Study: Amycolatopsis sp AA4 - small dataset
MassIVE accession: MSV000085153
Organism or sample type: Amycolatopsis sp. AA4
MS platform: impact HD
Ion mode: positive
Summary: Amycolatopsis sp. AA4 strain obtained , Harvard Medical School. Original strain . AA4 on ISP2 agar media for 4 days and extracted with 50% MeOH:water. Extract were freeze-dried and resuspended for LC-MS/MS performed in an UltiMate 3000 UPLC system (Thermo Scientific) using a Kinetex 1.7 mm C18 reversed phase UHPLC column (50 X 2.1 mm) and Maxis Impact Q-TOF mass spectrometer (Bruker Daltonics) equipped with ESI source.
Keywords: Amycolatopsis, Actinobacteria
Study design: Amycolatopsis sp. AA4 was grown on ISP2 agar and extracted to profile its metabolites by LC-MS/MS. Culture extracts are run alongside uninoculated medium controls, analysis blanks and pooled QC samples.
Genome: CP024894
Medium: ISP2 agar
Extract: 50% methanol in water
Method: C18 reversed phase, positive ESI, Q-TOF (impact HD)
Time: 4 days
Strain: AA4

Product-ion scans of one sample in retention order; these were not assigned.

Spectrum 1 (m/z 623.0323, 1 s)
strong (>30%): 623.0319 540.0035
medium (5-30%): 477.9846 558.0165 393.9629 455.9823 475.9900 415.9678 413.9712 541.0086 331.9445 351.9540 457.9796
weak (<5%): 353.9453 395.9575 289.9313

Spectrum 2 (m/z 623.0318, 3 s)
strong (>30%): 623.0321 540.0037
medium (5-30%): 477.9849 558.0157 475.9902 455.9848 393.9629 415.9674 413.9677 541.0086 331.9431 351.9503
weak (<5%): 457.9767 289.9310 290.9117 395.9581

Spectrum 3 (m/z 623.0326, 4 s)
strong (>30%): 623.0320 540.0035
medium (5-30%): 477.9858 558.0173 393.9637 475.9886 455.9812 415.9636 541.0060 413.9682 331.9462 351.9497

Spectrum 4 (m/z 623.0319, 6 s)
strong (>30%): 623.0310 540.0039
medium (5-30%): 477.9857 558.0139 393.9635 455.9832 475.9893 413.9698 541.0064 415.9640 331.9428 457.9776
weak (<5%): 351.9512 289.9310 291.9268

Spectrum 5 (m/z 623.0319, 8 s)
strong (>30%): 623.0311 540.0046 477.9857
medium (5-30%): 558.0137 393.9617 475.9892 455.9831 413.9719 415.9660 541.0079 351.9497 331.9433
weak (<5%): 289.9320 457.9816 291.9290

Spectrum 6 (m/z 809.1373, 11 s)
strong (>30%): 163.0381 145.0266
medium (5-30%): 91.0097 325.1009 127.0138 164.0422 84.9980 96.9993
weak (<5%): 326.1066 146.0285 405.0643 406.0650 165.0412 307.0923 308.0916 92.0161 351.0238 369.0414

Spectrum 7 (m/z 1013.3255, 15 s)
strong (>30%): 1013.3256
medium (5-30%): 689.2112 851.2640 365.0976
weak (<5%): 527.1545 325.1048 381.0696 705.1841 690.2168 366.1053 163.0399 1011.2872 145.0259 543.1311 671.2231 706.1959 842.2698 852.2759

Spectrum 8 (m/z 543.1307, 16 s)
strong (>30%): 365.0960 543.1301
medium (5-30%): 541.1776 366.1038
weak (<5%): 381.0730 203.0421 347.0826 355.0541 198.0599 305.0634 250.1037 367.1061 380.1161

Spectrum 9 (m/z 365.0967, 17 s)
strong (>30%): 365.0969
medium (5-30%): 203.0345 347.0851
weak (<5%): 305.0724 185.0224

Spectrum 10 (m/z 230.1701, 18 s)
strong (>30%): 100.0475
medium (5-30%): 230.1699 114.0643 101.0517 213.1422
weak (<5%): 84.0502 72.0127 171.1283 130.0614 127.0072 212.1546 166.0761 143.0945 72.0482 115.0655 114.0400 188.1565 129.0041

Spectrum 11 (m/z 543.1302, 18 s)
strong (>30%): 365.0969 543.1289
medium (5-30%): 541.1721 366.1004 347.0845 381.0713 203.0332
weak (<5%): 379.1177 261.0128 363.0559 226.0693 411.0797 245.0310 84.0505 198.0619 219.0739

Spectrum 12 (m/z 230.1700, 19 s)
strong (>30%): 100.0476
medium (5-30%): 114.0646 230.1701 127.0075 84.0509
weak (<5%): 72.0127 130.0615 213.1432 70.0327 101.0504 166.0744 171.1290 212.1577 143.0935 72.0493 184.0896 126.0664 114.0397

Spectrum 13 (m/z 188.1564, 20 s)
strong (>30%): 100.0477 72.0484 84.0504
medium (5-30%): 70.0336 112.0491 127.0064 72.0125 171.1263
weak (<5%): 126.0665 129.0780 101.0493 112.0838 113.0531 144.0867 73.0528 84.0146 110.0262 122.0328

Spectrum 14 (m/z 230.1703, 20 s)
strong (>30%): 100.0477
medium (5-30%): 127.0073 84.0508 230.1699 114.0649 70.0330 112.0238 130.0615 184.0884 101.0512 72.0128 166.0756 158.0593 213.1425
weak (<5%): 116.0447 99.9943 126.0669 171.1277

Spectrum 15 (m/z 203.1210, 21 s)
strong (>30%): 100.0473 84.0507 126.0662
medium (5-30%): 114.0650 98.0309 143.0960 70.0329 102.0631 101.0506 98.0678 72.0467 72.0128 144.0807 84.0153
weak (<5%): 130.0623 112.0496 203.1223 116.0427

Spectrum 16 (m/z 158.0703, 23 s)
strong (>30%): 112.0602 70.0329 158.0701
medium (5-30%): 95.0307 141.0423 85.0464 113.0635 100.0472 113.0028 111.9947
weak (<5%): 128.9992 68.0166 127.9906 71.0365 113.0440 115.0600 86.0291 130.0398

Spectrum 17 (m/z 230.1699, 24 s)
strong (>30%): 100.0475 184.0881
medium (5-30%): 70.0330 114.0649 159.0549 127.0076 141.0420 230.1697 139.0629 84.0506 113.0443 138.0789 116.0439 212.0851 166.0767 115.0601 185.0914 101.0511

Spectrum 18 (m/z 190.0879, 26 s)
strong (>30%): 112.0487 146.0369
medium (5-30%): 94.0359 95.0209 71.0171 118.0386 84.0499 86.0661 113.0523 130.0613 70.0332 117.0305 67.0211
weak (<5%): 91.0250 100.0487 145.0539 69.0371 147.0396

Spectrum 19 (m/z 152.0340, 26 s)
strong (>30%): 135.0059 110.0077
medium (5-30%): 152.0342 136.0750 150.0552 121.0392 109.0232 103.0269 136.0077 77.0082
weak (<5%): 123.0650 107.0076 128.0210 135.0676 134.0229 82.0097 108.0163 91.0248

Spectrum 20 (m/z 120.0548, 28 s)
strong (>30%): 103.0265 77.0073 91.0251 105.0168
medium (5-30%): 95.0204 120.0557 118.0382 104.0294 102.0190
weak (<5%): 92.0295 93.0411 78.0112 80.0187 106.0197 117.0341 96.0225

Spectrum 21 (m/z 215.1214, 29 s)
strong (>30%): 116.0443 125.0455 72.0487 70.0331
medium (5-30%): 84.0503 169.0386 126.0487 117.0475
weak (<5%): 168.0345 150.0688 170.0483 195.0584 110.0352 86.0665 135.0689 151.0275 168.0880 153.0440

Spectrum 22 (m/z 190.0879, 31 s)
strong (>30%): 112.0491 146.0369
medium (5-30%): 84.0505 86.0658 95.0210 145.0529 71.0174 94.0362 118.0396 85.0351 113.0511 70.0326 67.0212 117.0308 147.0404 91.0246 130.0612 162.0330

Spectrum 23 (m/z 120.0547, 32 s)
strong (>30%): 103.0262 91.0251 77.0075
medium (5-30%): 105.0172 95.0197 104.0294 120.0550 102.0187 118.0387
weak (<5%): 93.0398 92.0281 78.0100 65.0054 96.0223 106.0211 80.0196 101.0077

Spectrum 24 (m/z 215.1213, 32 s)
strong (>30%): 116.0442 72.0489 70.0327 125.0453
medium (5-30%): 169.0405 84.0501
weak (<5%): 141.0416 97.0468 151.0289 127.0616 117.0477 150.0678 95.0315 126.0640 135.0667 126.0518 170.0515 168.0339

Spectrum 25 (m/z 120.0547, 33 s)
strong (>30%): 103.0262 77.0072 91.0250 105.0170
medium (5-30%): 95.0203 120.0548 104.0294 102.0182 118.0400
weak (<5%): 92.0291 93.0392 96.0222 78.0099 106.0220 65.0051 110.0324

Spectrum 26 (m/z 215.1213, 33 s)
strong (>30%): 116.0443 72.0487 70.0328
medium (5-30%): 125.0453 169.0397 97.0477 117.0471 150.0680 84.0502
weak (<5%): 151.0271 141.0419 135.0677 108.0535 86.0667 99.0630 130.0392 123.0309 127.0621

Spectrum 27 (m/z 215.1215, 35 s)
strong (>30%): 116.0442 125.0456 70.0330 72.0489
medium (5-30%): 169.0404 127.0611 84.0506 150.0680 108.0533 97.0474 135.0686 141.0421 98.0318 117.0471
weak (<5%): 86.0667 151.0264 111.0295 170.0442

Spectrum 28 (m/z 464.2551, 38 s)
strong (>30%): 380.2100 126.0660 410.2207 194.0986
medium (5-30%): 381.2137 267.1197 210.0942 164.0855 178.1023 84.0504 230.1214 189.1037 392.2108 334.2016 411.2259 302.1961 196.1142 221.1113

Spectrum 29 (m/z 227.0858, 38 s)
strong (>30%): 116.0441 84.0141 70.0331 86.0664 181.0771
medium (5-30%): 128.0453 164.0848 84.0509 134.0716 121.0504 180.0835 127.0067 125.0457 120.0531 108.0165 209.0756 208.0807 133.0553

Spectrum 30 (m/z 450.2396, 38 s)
strong (>30%): 366.1938 126.0659 196.0780
medium (5-30%): 396.2047 320.1861 367.1956 84.0506 227.1220 221.1121 150.0690 227.0876 116.0439 226.0907 321.1914 127.0686 267.1194 288.1800 112.0484

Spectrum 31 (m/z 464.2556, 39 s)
strong (>30%): 380.2095 126.0660 410.2211 194.0987
medium (5-30%): 381.2133 210.0951 267.1204 84.0505 164.0853 178.1020 230.1226 334.2025 392.2101 189.1037 221.1118 411.2254 240.1079 196.1140

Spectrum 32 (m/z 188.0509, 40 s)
strong (>30%): 118.0389 143.0491 146.0364 115.0277
medium (5-30%): 142.0412 144.0565 91.0249 117.0320 86.0663 170.0393 119.0425 147.0393 116.0316 155.0378
weak (<5%): 123.9966 145.0610 132.0559 84.0499

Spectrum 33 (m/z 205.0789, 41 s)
strong (>30%): 118.0391 146.0368 144.0570 143.0492
medium (5-30%): 132.0561 142.0416 170.0390 130.0405 115.0280 159.0695 188.0507 117.0327 147.0400 119.0419 91.0248
weak (<5%): 145.0597 155.0383 128.0250

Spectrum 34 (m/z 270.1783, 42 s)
strong (>30%): 211.1263 183.1296
medium (5-30%): 209.1102 98.0315 270.1780 125.0459 212.1298 166.1008 141.0781 138.1033 184.1328 84.0506 86.0662 253.1502 113.0805 70.0329 226.1373
weak (<5%): 137.0219

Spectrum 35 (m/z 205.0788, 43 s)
strong (>30%): 118.0389 146.0367 143.0491 144.0572
medium (5-30%): 132.0559 142.0417 115.0279 170.0391 130.0404 188.0509 159.0693 117.0323 147.0400 119.0423 91.0249
weak (<5%): 145.0601 128.0252 155.0376

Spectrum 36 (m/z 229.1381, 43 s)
strong (>30%): 116.0443 86.0669 70.0331
medium (5-30%): 84.0143 127.0080 84.0510 212.0219 121.0493 149.0478 128.0461 164.0858 163.0663 100.0471 139.0627 69.0382 117.0454 156.0328
weak (<5%): 150.0563

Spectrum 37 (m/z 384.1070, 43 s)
strong (>30%): 252.0578
medium (5-30%): 162.0559 234.0462 192.0324 136.0376 188.0399 253.0598 206.0488
weak (<5%): 384.1074 301.1068 120.0547 146.0361 163.0592 126.0668 116.0447 235.0505 198.0731 148.0396

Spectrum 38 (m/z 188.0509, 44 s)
strong (>30%): 118.0390 143.0491 115.0279 146.0367
medium (5-30%): 144.0566 142.0415 91.0246 117.0321 119.0423 170.0387 116.0332 155.0374 86.0664
weak (<5%): 147.0398 127.0296 84.0502 128.0247 145.0418

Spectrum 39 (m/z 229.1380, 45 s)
strong (>30%): 116.0442 86.0665
medium (5-30%): 70.0328 127.0072 84.0503 121.0507 212.0242 135.0671 69.0372 117.0472
weak (<5%): 149.0837 149.0483 163.0643 84.0145 100.0465 139.0634 210.0585 107.0321

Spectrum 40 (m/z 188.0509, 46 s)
strong (>30%): 118.0390 143.0494 115.0278 146.0368
medium (5-30%): 144.0560 142.0416 91.0250 117.0319 170.0385 119.0419 116.0332
weak (<5%): 155.0380 147.0398 86.0671 127.0294 145.0406 145.0592 128.0259

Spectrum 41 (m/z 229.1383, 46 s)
strong (>30%): 116.0442 86.0664 70.0331
medium (5-30%): 127.0077 212.0200 149.0476 121.0503 84.0500 69.0378
weak (<5%): 158.0041 117.0474 134.0598 163.0638 100.0468 135.0678 141.0780 167.0583 149.0827

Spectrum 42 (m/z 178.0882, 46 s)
strong (>30%): 178.0881 135.0419 134.0339
medium (5-30%): 163.0635 176.0724 108.0282 133.0263 162.0556 107.0200 136.0477
weak (<5%): 106.0119 130.0394 149.0582 137.0574 120.0288 164.0650 166.0271 122.0368

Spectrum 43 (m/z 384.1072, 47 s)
strong (>30%): 252.0577
medium (5-30%): 162.0559 234.0460 192.0320 136.0376 253.0597 188.0390 206.0493
weak (<5%): 384.1064 301.1064 120.0548 146.0369 148.0381 163.0580 235.0485 216.0354 207.0519 126.0658

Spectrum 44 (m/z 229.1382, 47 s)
strong (>30%): 116.0442 86.0667 70.0328
medium (5-30%): 212.0229 69.0372 127.0083 117.0483 149.0482 141.0781 72.0491
weak (<5%): 84.0511 121.0488 163.0656 100.0482 87.0700 85.0101 158.0056 113.0806

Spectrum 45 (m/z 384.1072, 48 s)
strong (>30%): 252.0580
medium (5-30%): 162.0558 234.0463 188.0385 192.0329 136.0378 253.0606 206.0498
weak (<5%): 384.1074 120.0547 301.1058 126.0665 163.0592 146.0361 235.0500 207.0518 254.0631 213.1068

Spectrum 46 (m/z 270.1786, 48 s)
strong (>30%): 211.1265 183.1294 209.1107
medium (5-30%): 98.0316 270.1790 125.0455 166.1017 212.1297 138.1039 141.0790 148.0887 184.1327 226.1386 84.0508 86.0669 210.1133 253.1515
weak (<5%): 181.1140

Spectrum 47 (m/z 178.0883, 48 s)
strong (>30%): 178.0883 135.0419 134.0343
medium (5-30%): 163.0639 107.0214 176.0726 108.0285 133.0269 130.0401 162.0560 136.0485 123.0662
weak (<5%): 149.0571 137.0573 166.0268 135.0054 158.0372 106.0129

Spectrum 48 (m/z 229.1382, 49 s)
strong (>30%): 116.0441 86.0665 70.0331
medium (5-30%): 84.0509 69.0377 212.0228 127.0075
weak (<5%): 113.0081 85.0091 72.0490 117.0463 141.0782 163.0640 113.0808 149.0473 121.0483 87.0706 96.0509

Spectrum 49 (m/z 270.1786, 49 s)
strong (>30%): 211.1263 183.1294
medium (5-30%): 209.1106 98.0315 270.1785 166.1015 212.1289 125.0455 138.1038 141.0789 184.1321 86.0665
weak (<5%): 113.0805 226.1382 253.1519 84.0511 148.0882 181.1140

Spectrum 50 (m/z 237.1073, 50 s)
strong (>30%): 148.0887 146.0730 123.0298 193.1142 175.1021
medium (5-30%): 120.0547 132.0559 237.1081 235.1289 130.0401 178.0520 217.0800 158.0733 149.0892 147.0716 192.0821 133.0632 105.0425

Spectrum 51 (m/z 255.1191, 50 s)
strong (>30%): 148.0889
medium (5-30%): 175.1024 134.0716 133.0636 158.0743 84.0505 149.0924 120.0546 146.0730 94.0360 163.1022 96.0523 132.0558 176.0873
weak (<5%): 148.0518 176.1036 122.0340 131.0598

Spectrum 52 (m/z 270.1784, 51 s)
strong (>30%): 211.1262 183.1293
medium (5-30%): 98.0317 270.1784 209.1105 166.1014 212.1297 138.1036 141.0783 125.0454 184.1324 86.0664 113.0803
weak (<5%): 253.1511 226.1389 128.0817 84.0504 210.1132

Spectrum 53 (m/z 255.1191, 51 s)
strong (>30%): 148.0889
medium (5-30%): 175.1020 84.0506 158.0741 134.0719 120.0551 149.0925 133.0636 94.0361 132.0558 163.1013 176.0862 146.0738
weak (<5%): 143.0495 122.0340 176.1046 160.0772 148.0525

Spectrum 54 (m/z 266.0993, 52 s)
strong (>30%): 202.0792 209.1104
medium (5-30%): 190.0783 125.0455 220.0910 248.0882 183.1293 203.0817 211.1260 181.1141 226.1375 95.0322 98.0316 84.0496 177.0691 236.0877 154.0519 120.0545

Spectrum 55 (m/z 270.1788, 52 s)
strong (>30%): 211.1264 183.1293
medium (5-30%): 98.0316 270.1790 209.1105 166.1015 212.1297 138.1036 141.0786 184.1324 125.0459 253.1505
weak (<5%): 86.0667 113.0802 226.1389 181.1135 85.0092 182.1454

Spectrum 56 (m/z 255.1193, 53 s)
strong (>30%): 148.0889
medium (5-30%): 175.1024 134.0715 84.0508 120.0548 133.0637 158.0741 149.0927 146.0734 94.0366 132.0563 163.1011 176.0878
weak (<5%): 122.0339 96.0512 143.0500 82.0343 148.0529

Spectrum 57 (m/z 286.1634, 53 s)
strong (>30%): 173.0712
medium (5-30%): 70.0331 150.0545 182.0831 84.0505 86.0663 98.0676 144.0786 128.0459 284.1215 181.0755 143.0947 174.0755 152.0340 128.0817 141.0776 166.0533 175.0993

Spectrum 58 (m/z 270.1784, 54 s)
strong (>30%): 211.1264 183.1294
medium (5-30%): 98.0316 270.1782 166.1013 209.1108 141.0785 138.1039 212.1294 184.1325 125.0453 113.0806
weak (<5%): 253.1510 86.0665 110.0333 210.1417 226.1379 182.1455

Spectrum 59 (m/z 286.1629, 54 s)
strong (>30%): 173.0714 70.0325
medium (5-30%): 150.0544 86.0669 84.0506 182.0817 128.0453 144.0793 284.1203 174.0736 181.0768 143.0939 98.0675 152.0344 116.0451 72.0486 129.0791 130.0621

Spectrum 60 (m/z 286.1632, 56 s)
strong (>30%): 173.0713 70.0330
medium (5-30%): 86.0662 84.0507 150.0541 128.0447 152.0335 182.0835 174.0737 144.0785 127.0606 110.0409 141.0780 126.0646 116.0455 130.0624 143.0947 284.1202

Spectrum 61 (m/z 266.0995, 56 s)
strong (>30%): 202.0789 209.1106 125.0454
medium (5-30%): 220.0908 190.0776 248.0869 211.1265 183.1303 203.0822 236.0867 226.1376 120.0545 98.0314 181.1132 177.0696 84.0506 192.0938 154.0510

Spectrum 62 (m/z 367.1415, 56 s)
strong (>30%): 188.0511 146.0368 229.0804 194.0598 144.0565
medium (5-30%): 156.0567 130.0403 332.1017 365.0977 258.0974 252.0578 170.0394 189.0545 116.0445 132.0558 110.0440 168.0596 120.0551

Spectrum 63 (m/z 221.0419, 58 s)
strong (>30%): 186.0697 108.0408 185.0624
medium (5-30%): 221.0420 107.0329 187.0741 169.0417 170.0504 159.0579 120.0537
weak (<5%): 109.0448 174.0446 161.0856 158.0471 146.0471 135.0668 81.0265 133.0511

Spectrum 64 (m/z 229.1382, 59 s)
strong (>30%): 116.0444 86.0663 70.0329
weak (<5%): 117.0466 141.0784 127.0074 69.0376 113.0806 72.0486 87.0698 212.0198 71.0360 158.0051 85.0084 113.0086 185.0511 84.0506 210.0569

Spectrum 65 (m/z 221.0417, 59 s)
strong (>30%): 186.0698 185.0625 108.0410
medium (5-30%): 221.0420 107.0331 187.0729 169.0427 120.0544 159.0568 170.0492
weak (<5%): 174.0448 109.0443 158.0471 135.0675 146.0444 136.0340 78.9992 130.0401

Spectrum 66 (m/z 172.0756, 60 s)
strong (>30%): 112.0489 115.0274
medium (5-30%): 94.0357 114.0641 84.0496 170.0395 95.0206 67.0203 142.0405 116.0307 71.0166 126.0648 70.0325 130.0407 111.9582
weak (<5%): 154.9768 143.0452 126.9817

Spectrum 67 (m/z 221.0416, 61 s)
strong (>30%): 186.0701 185.0624 108.0407
medium (5-30%): 221.0417 107.0331 187.0738 159.0571 169.0411 170.0499
weak (<5%): 174.0448 120.0551 109.0453 135.0664 161.0848 160.0620 158.0511 78.9985 133.0512

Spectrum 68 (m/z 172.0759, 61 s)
strong (>30%): 112.0484 115.0280 114.0645
medium (5-30%): 84.0501 94.0368 116.0294 95.0210 170.0401 67.0211 142.0414 71.0175 113.0522 153.9722 154.9773 86.0645 130.0413 131.9793 140.0265

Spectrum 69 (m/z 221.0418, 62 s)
strong (>30%): 186.0697 185.0623 108.0409
medium (5-30%): 221.0414 107.0334 187.0729 159.0559 170.0486 169.0424 120.0547
weak (<5%): 161.0840 160.0644 158.0463 174.0463 109.0447 81.0260 146.0458 135.0670

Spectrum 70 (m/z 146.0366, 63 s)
strong (>30%): 146.0367
medium (5-30%): 91.0248 117.0310 118.0397 128.0239 104.0220
weak (<5%): 77.0072 144.0564 105.0170 143.0497 115.0264 95.0206 84.0149 92.0284 123.9893 84.0520 142.0418 121.9931

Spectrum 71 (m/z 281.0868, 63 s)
strong (>30%): 136.0376 162.0195
medium (5-30%): 120.0548 119.0093 137.0399
weak (<5%): 163.0226 223.0913 84.0504 166.0645 175.0995 193.1147 91.0245 121.0559 146.0374 177.0836 86.0669 103.0267 130.0391

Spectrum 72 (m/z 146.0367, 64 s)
strong (>30%): 146.0367
medium (5-30%): 91.0242 117.0308 118.0379 128.0249 104.0218
weak (<5%): 77.0075 143.0498 105.0171 144.0566 115.0279 84.0135 129.0266 95.0213 116.0320 119.0411 92.0288 123.9886

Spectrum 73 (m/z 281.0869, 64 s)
strong (>30%): 136.0375 162.0190
medium (5-30%): 120.0548 119.0096 137.0393
weak (<5%): 163.0222 166.0639 193.1140 177.0827 84.0509 158.0712 116.0457 188.0534 223.0912 152.0344 175.1008 238.1396 181.0755

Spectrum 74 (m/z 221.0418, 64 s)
strong (>30%): 186.0699 185.0625 108.0408
medium (5-30%): 107.0326 221.0415 187.0737 159.0582 169.0421 170.0493
weak (<5%): 158.0479 109.0446 133.0507 120.0548 84.0505 81.0269 174.0415 161.0849 146.0461
